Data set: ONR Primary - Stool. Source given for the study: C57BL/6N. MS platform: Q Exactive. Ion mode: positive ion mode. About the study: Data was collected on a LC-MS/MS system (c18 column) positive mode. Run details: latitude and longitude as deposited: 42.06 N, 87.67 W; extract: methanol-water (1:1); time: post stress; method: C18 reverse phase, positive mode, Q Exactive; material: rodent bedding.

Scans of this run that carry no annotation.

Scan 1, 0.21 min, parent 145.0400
68.982 6
82.014 6
84.960 36
86.993 7
97.008 8
100.024 18
102.970 7
105.003 11
110.009 7
118.035 12
121.966 4
122.019 100
128.019 44
136.045 5

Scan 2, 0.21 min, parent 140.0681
57.935 2
74.097 38
80.945 8
82.014 22
98.956 3
100.024 100
114.089 4
116.966 37
116.972 6
117.966 2
118.035 34
123.040 3
140.068 54

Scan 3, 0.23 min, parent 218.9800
84.960 1
116.988 1
134.999 3
153.009 1
162.994 4
172.978 3
182.962 1
190.989 21
191.990 3
200.973 17
201.974 2
218.984 100

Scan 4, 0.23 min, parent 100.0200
58.954 66
58.998 100
59.955 5
59.999 7
77.009 91
78.009 5
82.014 82
83.014 5
95.019 19

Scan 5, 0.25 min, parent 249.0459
94.930 100
104.107 4
129.003 15
143.019 10
147.014 22
150.920 5
155.019 12
159.014 6
161.030 6
173.030 10
177.024 5
189.024 11
206.886 19
249.045 14

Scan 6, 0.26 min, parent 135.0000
58.065 2
60.081 4
88.076 3
102.091 100
103.095 8
131.019 3

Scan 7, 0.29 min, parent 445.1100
94.929 11
112.895 11
202.891 26
204.889 60
208.972 26
212.851 13
214.850 45
248.897 31
272.977 15
308.898 8
320.987 9
371.024 11
426.979 11
445.111 100

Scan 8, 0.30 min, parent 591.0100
94.929 14
206.886 16
212.851 3
248.896 100
291.001 3

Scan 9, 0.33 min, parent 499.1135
155.019 9
185.029 13
202.891 9
205.056 17
217.020 39
217.055 17
235.030 10
245.050 70
257.051 9
301.040 9
307.087 100
308.088 12
319.050 9
337.060 11

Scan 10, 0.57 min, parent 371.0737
70.065 6
131.055 6
134.060 8
162.055 24
165.815 6
183.103 5
205.047 28
208.061 7
266.076 10
339.105 11
371.073 100

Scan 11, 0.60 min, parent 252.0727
70.066 7
72.081 20
90.091 11
105.069 4
136.062 100
145.065 5
162.077 64
188.056 23
192.052 29
192.068 5
205.047 5
206.067 19
234.062 18
252.071 88

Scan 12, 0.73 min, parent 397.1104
177.055 6
203.053 18
234.112 44
235.115 8
397.110 100

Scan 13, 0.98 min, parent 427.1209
70.065 2
136.062 7
145.029 14
150.092 3
167.118 3
177.054 100
192.077 2
248.129 2
255.016 2
265.153 4
273.026 2
297.027 3
343.164 15
427.118 56

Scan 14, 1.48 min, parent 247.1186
84.960 6
86.096 7
98.988 6
121.029 9
153.018 9
156.081 14
163.039 14
247.118 100

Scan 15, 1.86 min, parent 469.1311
50.030 2
98.972 2
126.866 3
177.054 19
327.132 3
469.131 100

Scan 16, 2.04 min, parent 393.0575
119.049 2
121.028 6
147.044 43
163.039 6
169.026 7
177.055 5
178.058 9
229.031 8
247.042 100

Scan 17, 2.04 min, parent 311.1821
107.050 3
137.060 4
147.044 16
163.039 5
181.803 3
281.011 3
311.182 100

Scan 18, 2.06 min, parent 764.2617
121.028 100
127.039 2
139.039 16
265.071 16
283.081 17

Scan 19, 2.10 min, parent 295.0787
56.931 11
143.001 15
151.039 16
157.015 14
163.039 71
206.054 100
221.060 85
235.143 16
249.029 47
249.054 83
256.002 16
285.075 14

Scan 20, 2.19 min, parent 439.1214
64.078 3
113.020 4
163.038 4
177.055 4
185.013 3
185.042 7
201.036 3
202.059 4
255.017 17
406.987 3
439.118 100

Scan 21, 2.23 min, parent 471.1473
52.993 2
140.986 3
147.044 6
177.055 6
187.233 3
372.763 3
454.759 3
456.134 3
471.148 100

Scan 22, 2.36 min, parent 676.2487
69.034 8
136.000 8
145.050 7
166.030 8
175.173 7
277.025 12
297.047 10
317.054 11
402.184 10
602.728 10
604.643 9
676.250 100

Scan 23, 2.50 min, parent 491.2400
145.029 27
149.059 5
150.055 67
161.059 7
168.066 25
177.055 100
191.070 4
191.986 4
193.086 16
196.073 6
209.081 33
211.097 22
285.133 14
355.119 4

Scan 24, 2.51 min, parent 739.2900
89.107 2
145.028 15
151.039 35
169.049 2
177.055 100
178.058 4
248.128 5
265.154 21
295.080 2
309.097 7
577.238 2

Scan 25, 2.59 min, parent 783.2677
95.010 9
113.021 4
177.055 4
185.042 17
201.037 5
203.052 4
205.047 35
215.066 4
232.070 54
233.077 23
395.131 100
396.133 4
621.205 5
783.269 14

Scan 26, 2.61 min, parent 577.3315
147.044 3
177.055 5
225.993 3
398.155 3
477.319 12
577.331 100

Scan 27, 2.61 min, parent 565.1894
113.021 16
177.054 25
185.042 33
206.055 52
295.059 36
325.070 40
349.071 32
379.082 51
391.080 34
397.092 37
409.091 32
427.100 27
451.103 22
565.187 100

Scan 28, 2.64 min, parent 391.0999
70.065 1
145.028 3
147.044 11
169.047 1
177.054 16
179.031 3
197.042 9
199.036 15
215.032 1
215.053 25
217.047 1
345.095 1
373.089 6
391.100 100

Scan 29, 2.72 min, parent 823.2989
159.042 82
169.047 23
177.054 6
185.042 36
187.057 7
215.068 100
315.104 20
330.141 20
331.099 10
352.031 5
515.188 24
661.248 8
735.355 5
823.294 21

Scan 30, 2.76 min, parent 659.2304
175.037 2
177.054 12
205.047 100
206.051 3
249.074 6
659.233 14

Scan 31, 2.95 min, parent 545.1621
131.043 7
145.029 8
160.916 7
177.054 15
199.109 7
207.039 9
221.044 8
239.031 8
274.103 7
325.109 7
347.073 40
450.096 7
486.114 7
545.168 100

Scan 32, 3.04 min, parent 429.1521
137.060 22
147.044 11
177.054 29
202.060 23
231.065 20
237.027 10
249.091 20
277.085 71
279.102 20
296.102 18
309.112 100
311.128 22
337.106 48
429.151 95

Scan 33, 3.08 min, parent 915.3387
72.081 3
89.107 3
145.028 13
151.039 37
169.049 4
177.054 100
178.058 5
248.128 6
265.154 24
313.092 2
577.238 3

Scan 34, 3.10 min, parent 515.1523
137.059 14
149.060 26
151.039 33
177.054 93
201.052 12
205.047 12
213.052 5
241.084 5
271.096 9
273.112 11
320.086 100
321.092 14
485.142 8
515.153 79

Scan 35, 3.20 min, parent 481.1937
137.060 38
138.063 1
177.054 5
189.102 1
209.081 4
265.086 3
285.113 3
287.104 1
287.136 37
288.140 1
297.112 3
313.116 1
329.147 12
481.194 100

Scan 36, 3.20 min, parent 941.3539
89.107 2
145.028 14
177.055 100
178.058 5
248.127 5
265.154 20
321.096 2
603.253 2

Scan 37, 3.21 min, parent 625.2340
137.060 2
151.039 14
175.036 97
176.041 3
177.055 8
181.049 2
205.047 5
317.065 15
413.121 2
428.145 9
463.183 100
464.188 17
625.232 69

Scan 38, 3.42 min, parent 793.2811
145.028 24
177.055 100
178.057 6
231.028 7
275.159 4
283.096 6
309.075 63
310.077 6
311.091 7
337.070 7
355.082 7
397.174 5
425.171 6
633.590 4

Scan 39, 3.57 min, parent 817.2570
117.034 2
145.028 23
146.032 2
149.059 2
163.039 28
177.055 100
178.058 7
209.080 3
321.096 4
331.081 15
339.106 3

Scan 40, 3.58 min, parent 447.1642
137.059 82
147.044 7
151.039 29
177.054 14
201.054 79
265.086 25
277.085 12
290.056 12
293.080 23
305.080 87
307.095 31
317.092 8
325.107 78
337.107 100

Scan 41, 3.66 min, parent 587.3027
145.028 7
147.043 8
151.039 7
163.039 12
177.055 38
284.205 6
587.304 100

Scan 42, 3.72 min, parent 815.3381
72.081 7
89.107 4
97.028 5
137.060 22
145.028 19
147.044 11
177.055 100
178.058 4
248.128 8
265.154 32
331.081 28
353.102 10
365.102 7
441.200 5

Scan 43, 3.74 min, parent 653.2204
137.060 3
145.028 11
147.044 4
175.036 26
177.055 28
205.047 100
206.051 8
232.071 16
245.078 4
247.057 7
345.097 57
346.101 6
427.133 4
653.219 6

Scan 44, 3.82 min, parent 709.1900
137.060 7
145.028 33
147.044 6
151.037 6
161.060 5
167.031 21
167.071 15
177.055 100
199.036 27
209.043 5
329.082 16
403.099 6
421.113 27
709.195 8

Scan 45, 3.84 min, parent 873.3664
177.055 5
433.173 100
434.176 12
463.184 84
464.186 10

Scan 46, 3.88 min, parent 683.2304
137.059 13
147.044 15
149.059 4
151.039 5
177.055 14
181.049 3
191.073 3
205.047 100
209.080 4
232.069 4
331.082 4
458.152 3
459.158 3
683.232 4

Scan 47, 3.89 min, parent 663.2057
119.049 8
120.057 2
145.028 6
147.044 100
148.047 4
151.039 2
163.039 14
177.055 21
221.081 22
323.091 42
324.096 8
589.166 5
663.207 4

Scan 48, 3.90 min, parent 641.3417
117.034 3
140.145 2
145.028 20
147.044 20
167.071 5
177.055 100
178.059 3
181.049 18
215.143 42
248.130 5
265.154 22
329.065 14

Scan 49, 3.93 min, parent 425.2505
145.028 5
147.044 10
177.055 22
178.058 1
187.037 1
230.055 3
249.159 5
279.170 5
323.091 1
425.251 100

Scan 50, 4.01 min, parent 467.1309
91.908 3
133.144 4
147.044 4
155.042 24
158.206 4
161.060 5
177.054 23
181.086 5
193.085 4
232.046 3
323.090 4
335.219 6
450.248 8
467.133 100

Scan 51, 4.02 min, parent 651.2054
137.059 2
145.028 15
147.044 8
151.039 9
175.036 33
177.055 41
178.058 6
191.070 7
203.030 3
205.047 100
206.050 3
230.054 3
247.057 7
651.205 10

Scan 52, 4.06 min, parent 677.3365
145.028 26
147.044 9
161.059 2
177.054 100
178.058 6
311.089 2
315.048 2
331.080 15
332.084 13
333.087 7
425.249 2
497.272 31
515.281 19
677.336 14

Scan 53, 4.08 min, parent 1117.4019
117.033 2
145.028 17
177.055 100
178.058 5
248.128 3
265.154 21
291.133 2
321.097 2
441.202 12

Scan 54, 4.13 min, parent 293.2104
67.055 33
81.070 38
93.070 38
95.085 35
107.085 35
133.101 33
145.101 29
151.112 55
159.117 28
173.132 40
178.058 29
219.174 49
275.200 100
293.213 75

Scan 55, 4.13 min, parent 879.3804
72.081 3
145.028 27
177.055 100
178.058 5
201.054 3
248.128 5
256.060 3
291.065 6
323.091 33
324.094 3
411.191 7
422.159 3
439.186 18
615.234 3

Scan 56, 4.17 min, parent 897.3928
72.081 5
133.028 8
145.028 22
149.059 4
175.039 9
177.055 100
178.058 5
265.154 4
323.091 4
325.107 12
351.087 6
413.207 8
439.189 9
589.253 3

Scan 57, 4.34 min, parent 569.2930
61.944 2
119.049 3
137.060 3
147.044 47
177.054 9
181.050 16
191.071 5
349.071 23
483.221 13
569.292 100

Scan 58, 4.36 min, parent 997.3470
63.920 6
79.114 5
147.044 25
167.070 6
175.037 63
177.054 32
178.057 6
186.198 6
205.047 100
265.155 6
890.256 7

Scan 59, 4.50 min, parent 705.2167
72.081 5
137.060 22
145.028 21
147.044 10
151.039 8
177.055 59
178.058 18
278.094 5
309.072 8
310.119 27
327.122 34
328.129 38
331.081 100
332.085 9

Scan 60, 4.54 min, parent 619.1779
119.049 5
145.029 21
147.044 48
176.045 12
177.054 59
179.071 16
186.029 6
201.055 5
213.052 5
230.055 44
248.065 21
249.073 100
393.093 20
619.179 26
